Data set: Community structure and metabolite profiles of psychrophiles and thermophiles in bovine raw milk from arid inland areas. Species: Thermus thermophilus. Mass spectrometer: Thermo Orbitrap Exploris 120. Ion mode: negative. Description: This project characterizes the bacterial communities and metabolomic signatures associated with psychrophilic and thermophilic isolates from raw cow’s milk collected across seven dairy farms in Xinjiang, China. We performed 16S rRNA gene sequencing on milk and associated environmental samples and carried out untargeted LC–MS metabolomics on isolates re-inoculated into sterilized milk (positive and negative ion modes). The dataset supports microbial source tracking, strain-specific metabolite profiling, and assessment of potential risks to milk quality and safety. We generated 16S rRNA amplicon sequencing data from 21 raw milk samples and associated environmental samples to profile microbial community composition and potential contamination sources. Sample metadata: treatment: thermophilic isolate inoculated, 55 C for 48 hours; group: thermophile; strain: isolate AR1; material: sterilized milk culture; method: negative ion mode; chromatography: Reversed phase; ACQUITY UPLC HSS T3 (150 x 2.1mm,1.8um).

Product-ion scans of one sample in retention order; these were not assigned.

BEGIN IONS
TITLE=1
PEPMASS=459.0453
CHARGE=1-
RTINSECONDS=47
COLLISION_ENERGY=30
448.553 3
287.437 3
224.493 3
158.027 4
116.929 100
105.214 3
95.857 3
70.686 3
END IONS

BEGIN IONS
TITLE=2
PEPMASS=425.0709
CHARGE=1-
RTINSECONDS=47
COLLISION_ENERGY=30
82.954 100
END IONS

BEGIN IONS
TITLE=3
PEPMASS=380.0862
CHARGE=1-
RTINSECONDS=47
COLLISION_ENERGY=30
365.823 96
196.251 89
146.014 97
77.026 100
END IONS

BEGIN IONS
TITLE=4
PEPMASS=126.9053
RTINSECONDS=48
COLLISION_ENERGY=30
126.905 100
118.521 1
106.118 1
END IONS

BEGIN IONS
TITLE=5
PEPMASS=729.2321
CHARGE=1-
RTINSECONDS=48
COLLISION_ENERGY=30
341.111 100
126.939 35
113.009 34
108.977 38
END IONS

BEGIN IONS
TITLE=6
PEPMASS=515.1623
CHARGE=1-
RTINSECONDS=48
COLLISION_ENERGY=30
174.049 3
173.046 100
129.056 13
129.020 3
111.045 3
END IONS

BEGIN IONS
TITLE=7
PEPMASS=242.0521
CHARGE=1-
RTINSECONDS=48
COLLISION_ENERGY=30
103.124 78
101.218 100
77.809 84
61.024 86
52.566 82
END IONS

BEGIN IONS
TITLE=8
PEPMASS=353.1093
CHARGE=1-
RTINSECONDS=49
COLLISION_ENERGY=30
283.937 92
181.980 82
161.083 100
96.922 99
END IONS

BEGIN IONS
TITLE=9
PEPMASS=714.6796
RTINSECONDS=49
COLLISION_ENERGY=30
571.645 100
129.894 86
END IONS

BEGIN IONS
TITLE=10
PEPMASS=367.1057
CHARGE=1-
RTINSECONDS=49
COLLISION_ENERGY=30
367.108 100
361.790 24
277.076 36
205.054 31
157.031 32
152.031 27
END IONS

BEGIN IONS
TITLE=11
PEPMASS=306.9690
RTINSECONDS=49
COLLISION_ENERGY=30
243.625 96
144.354 100
63.383 83
55.370 80
54.983 84
END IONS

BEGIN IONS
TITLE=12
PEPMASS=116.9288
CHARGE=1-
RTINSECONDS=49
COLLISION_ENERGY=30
116.929 100
99.926 3
73.030 3
59.014 4
48.919 2
END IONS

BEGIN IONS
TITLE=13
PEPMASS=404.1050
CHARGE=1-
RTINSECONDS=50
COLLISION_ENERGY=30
287.209 3
177.940 3
100.125 3
95.069 3
61.988 100
END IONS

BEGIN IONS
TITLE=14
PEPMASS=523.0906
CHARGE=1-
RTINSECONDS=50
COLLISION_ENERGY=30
349.775 42
270.257 40
268.835 44
230.251 38
172.059 38
112.986 100
END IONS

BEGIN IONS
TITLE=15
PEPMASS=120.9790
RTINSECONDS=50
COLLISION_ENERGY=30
104.264 23
94.567 24
81.411 21
80.354 22
79.940 100
74.571 19
73.137 23
69.735 23
64.541 20
62.348 24
60.909 23
47.708 25
END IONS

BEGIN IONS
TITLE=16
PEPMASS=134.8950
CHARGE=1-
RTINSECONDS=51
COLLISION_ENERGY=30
134.895 100
108.297 5
87.663 4
60.410 5
49.179 5
42.454 4
END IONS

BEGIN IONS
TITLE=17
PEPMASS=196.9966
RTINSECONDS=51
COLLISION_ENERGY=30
87.004 100
86.007 9
END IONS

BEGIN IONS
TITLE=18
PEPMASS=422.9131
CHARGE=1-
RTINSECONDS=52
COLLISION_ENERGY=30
334.368 16
286.941 20
218.950 100
218.927 20
142.029 14
107.134 15
97.132 16
END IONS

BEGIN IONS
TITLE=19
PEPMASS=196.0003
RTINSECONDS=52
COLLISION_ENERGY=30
196.000 2
87.004 100
86.007 52
END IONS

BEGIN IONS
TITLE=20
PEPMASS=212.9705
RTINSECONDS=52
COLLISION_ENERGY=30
210.220 2
195.115 3
87.004 100
86.007 12
50.053 3
END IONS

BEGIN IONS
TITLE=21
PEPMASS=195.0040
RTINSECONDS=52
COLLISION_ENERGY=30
87.004 53
86.007 100
END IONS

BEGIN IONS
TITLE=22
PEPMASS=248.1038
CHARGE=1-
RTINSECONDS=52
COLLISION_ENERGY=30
193.676 13
179.599 13
165.291 14
118.171 15
90.488 13
87.004 100
81.388 13
58.008 15
57.949 14
51.165 14
END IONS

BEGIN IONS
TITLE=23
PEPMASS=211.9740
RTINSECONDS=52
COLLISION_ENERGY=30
130.065 4
87.004 100
86.007 43
81.055 4
END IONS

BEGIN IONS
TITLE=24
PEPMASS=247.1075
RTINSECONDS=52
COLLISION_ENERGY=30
170.536 5
87.004 100
86.007 44
72.121 6
68.788 7
54.425 5
END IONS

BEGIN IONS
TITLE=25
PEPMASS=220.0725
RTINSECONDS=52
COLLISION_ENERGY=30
192.279 29
185.946 26
149.781 28
110.732 26
101.439 26
87.004 100
84.008 28
73.261 26
72.574 26
54.365 26
END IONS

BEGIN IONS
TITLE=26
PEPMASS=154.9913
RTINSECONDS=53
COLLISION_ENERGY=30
144.035 73
89.904 66
87.004 100
74.037 59
68.990 58
68.958 60
END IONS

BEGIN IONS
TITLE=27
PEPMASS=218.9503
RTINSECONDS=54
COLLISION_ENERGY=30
150.176 24
112.986 100
93.087 24
68.068 25
END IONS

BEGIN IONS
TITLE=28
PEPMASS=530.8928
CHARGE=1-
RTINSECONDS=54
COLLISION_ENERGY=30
440.136 25
286.938 100
258.943 64
218.951 76
145.178 25
58.919 28
END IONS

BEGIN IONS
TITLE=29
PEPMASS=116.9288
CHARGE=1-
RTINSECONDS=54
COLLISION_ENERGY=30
116.929 100
99.926 2
74.025 1
73.030 4
END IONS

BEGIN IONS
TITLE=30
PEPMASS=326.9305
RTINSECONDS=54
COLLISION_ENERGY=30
213.998 19
190.955 100
121.288 18
116.833 22
115.242 18
86.838 21
83.164 19
69.097 19
59.673 18
56.519 20
54.095 22
53.291 19
END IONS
